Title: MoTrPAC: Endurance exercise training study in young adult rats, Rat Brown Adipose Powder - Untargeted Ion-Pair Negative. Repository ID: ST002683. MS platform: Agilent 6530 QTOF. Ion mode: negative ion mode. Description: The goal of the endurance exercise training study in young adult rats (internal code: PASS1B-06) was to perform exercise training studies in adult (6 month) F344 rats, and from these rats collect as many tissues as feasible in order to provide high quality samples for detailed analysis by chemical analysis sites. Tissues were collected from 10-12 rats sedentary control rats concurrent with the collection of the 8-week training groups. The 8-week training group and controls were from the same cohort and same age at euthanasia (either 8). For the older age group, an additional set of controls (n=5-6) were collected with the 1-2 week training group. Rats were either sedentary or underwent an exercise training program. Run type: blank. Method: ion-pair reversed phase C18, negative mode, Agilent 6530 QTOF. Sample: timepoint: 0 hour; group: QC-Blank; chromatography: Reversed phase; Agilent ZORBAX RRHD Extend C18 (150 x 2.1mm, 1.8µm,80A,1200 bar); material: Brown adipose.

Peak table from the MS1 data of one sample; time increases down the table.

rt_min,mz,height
0.12,194.962,1.7e3
0.14,560.950,2.1e3
0.15,319.953,1.5e3
0.17,496.921,1.5e3
0.20,545.012,2.5e3
0.20,336.969,1.6e3
0.20,519.951,1.5e3
0.20,632.885,1.5e3
0.22,574.951,4.0e3
0.22,212.920,1.9e3
0.22,776.914,1.6e3
0.27,103.041,2.7e3
0.27,155.073,2.3e3
0.29,119.036,3.8e3
0.29,316.152,3.1e3
0.29,520.969,1.7e3
0.29,634.916,1.6e3
0.29,112.987,1.5e3
0.34,682.954,1.6e3
0.35,470.884,1.8e3
0.35,540.927,1.5e3
0.39,450.920,2.5e3
0.39,632.886,2.0e3
0.39,416.938,2.0e3
0.39,376.922,2.0e3
0.39,408.935,1.5e3
0.40,532.921,3.1e3
0.40,660.933,1.7e3
0.40,478.967,1.7e3
0.40,712.878,1.5e3
0.42,396.973,1.7e3
0.42,520.966,1.7e3
0.42,710.884,1.5e3
0.42,664.960,1.5e3
0.42,614.978,1.5e3
0.45,458.972,1.7e3
0.45,670.851,1.5e3
0.45,734.906,1.5e3
0.47,634.917,1.8e3
0.47,636.911,1.8e3
0.47,456.929,1.7e3
0.49,284.991,1.6e3
0.49,254.967,1.5e3
0.50,650.929,2.4e3
0.52,560.956,1.9e3
0.54,475.969,1.7e3
0.54,614.984,1.6e3
0.54,608.915,1.5e3
0.57,578.931,2.2e3
0.57,202.990,1.6e3
0.59,496.931,1.8e3
0.59,237.973,1.6e3
0.59,538.919,1.5e3
0.60,450.925,2.4e3
0.62,698.930,2.3e3
0.62,530.904,2.1e3
0.64,458.969,2.2e3
0.64,212.923,1.8e3
0.65,376.924,2.1e3
0.65,396.980,1.9e3
0.65,554.878,1.6e3
0.65,345.007,1.6e3
0.67,604.973,2.0e3
0.67,402.968,1.6e3
0.67,532.971,1.6e3
0.67,535.917,1.6e3
0.67,596.946,1.5e3
0.67,451.029,1.5e3
0.69,492.945,3.5e3
0.72,562.988,2.5e3
0.72,628.872,2.0e3
0.72,418.935,1.6e3
0.72,644.987,1.5e3
0.74,656.955,2.0e3
0.74,568.922,1.6e3
0.74,428.937,1.6e3
0.75,524.977,1.7e3
0.75,660.921,1.7e3
0.75,458.927,1.6e3
0.75,776.903,1.6e3
0.77,446.905,1.9e3
0.77,630.871,1.8e3
0.77,580.930,1.6e3
0.77,237.970,1.5e3
0.79,604.963,1.9e3
0.80,634.913,2.2e3
0.80,408.982,1.8e3
0.80,454.918,1.8e3
0.80,427.012,1.6e3
0.82,388.883,1.6e3
0.84,499.988,1.9e3
0.84,345.010,1.7e3
0.85,545.004,2.3e3
0.85,660.933,1.6e3
0.85,696.908,1.6e3
0.85,254.965,1.6e3
0.85,115.921,1.5e3
0.85,632.954,1.5e3
0.87,117.929,3.0e3
0.87,358.966,2.8e3
0.87,652.919,1.7e3
0.87,626.878,1.7e3
0.89,536.920,2.6e3
0.89,716.923,2.2e3
0.89,99.926,2.2e3
0.89,524.970,2.0e3
0.89,774.919,1.7e3
0.90,594.927,2.0e3
0.90,212.918,1.9e3
0.90,734.909,1.8e3
0.90,550.950,1.7e3
0.92,450.924,2.4e3
0.94,132.924,2.1e3
0.94,560.946,1.8e3
0.94,232.869,1.6e3
0.94,502.942,1.6e3
0.95,368.920,3.6e3
0.95,512.930,2.3e3
0.97,216.854,4.2e3
0.97,100.934,2.5e3
0.97,612.901,2.1e3
0.97,554.882,1.9e3
0.99,698.937,2.6e3
1.02,984.980,3.5e3
1.02,724.969,2.4e3
1.04,565.031,4.3e3
1.04,289.041,4.2e3
1.04,1106.996,4.0e3
1.04,1123.976,4.0e3
1.04,1072.492,3.6e3
1.05,976.988,4.8e3
1.05,648.987,4.8e3
1.05,907.995,4.5e3
1.05,1113.494,4.2e3
1.05,1092.991,4.1e3
1.05,1019.988,4.1e3
1.05,643.118,3.3e3
1.05,566.988,3.0e3
1.05,561.116,2.7e3
1.05,478.970,2.4e3
1.07,608.973,4.4e3
1.07,883.005,4.0e3
1.07,1066.982,3.9e3
1.07,1155.998,3.7e3
1.07,725.117,3.7e3
1.07,876.913,3.5e3
1.07,526.974,3.3e3
1.07,806.975,3.3e3
1.07,1141.984,3.1e3
1.09,978.973,4.0e3
1.09,970.975,3.9e3
1.09,820.979,3.3e3
1.09,918.977,3.3e3
1.09,959.967,3.0e3
1.10,720.975,4.6e3
1.10,744.990,4.5e3
1.10,484.985,2.7e3
1.12,600.954,4.0e3
1.12,442.969,3.7e3
1.12,764.956,3.5e3
1.12,640.960,3.2e3
1.12,258.993,2.7e3
1.14,176.989,4.6e3
1.14,540.972,3.9e3
1.14,374.928,3.6e3
1.14,618.924,3.1e3
1.14,532.923,2.6e3
1.14,358.965,2.6e3
1.14,408.983,2.3e3
1.14,366.997,2.0e3
1.14,532.974,1.8e3
1.14,416.936,1.6e3
1.15,334.977,4.6e3
1.15,622.972,4.5e3
1.15,476.964,4.0e3
1.15,592.939,3.3e3
1.15,410.941,2.9e3
1.15,550.892,2.3e3
1.15,692.917,2.1e3
1.15,552.888,2.1e3
1.15,327.037,1.9e3
1.15,296.902,1.8e3
1.15,99.926,1.7e3
1.15,384.148,1.5e3
1.17,158.939,4.5e3
1.17,534.923,4.4e3
1.17,558.964,3.4e3
1.17,394.961,3.3e3
1.17,368.923,3.3e3
1.17,436.948,3.0e3
1.17,510.936,3.0e3
1.17,492.946,2.9e3
1.17,352.947,2.7e3
1.17,368.154,2.4e3
1.17,245.034,2.3e3
1.17,238.970,2.3e3
1.17,100.934,2.1e3
1.17,219.978,2.1e3
1.17,452.919,1.9e3
1.17,412.933,1.8e3
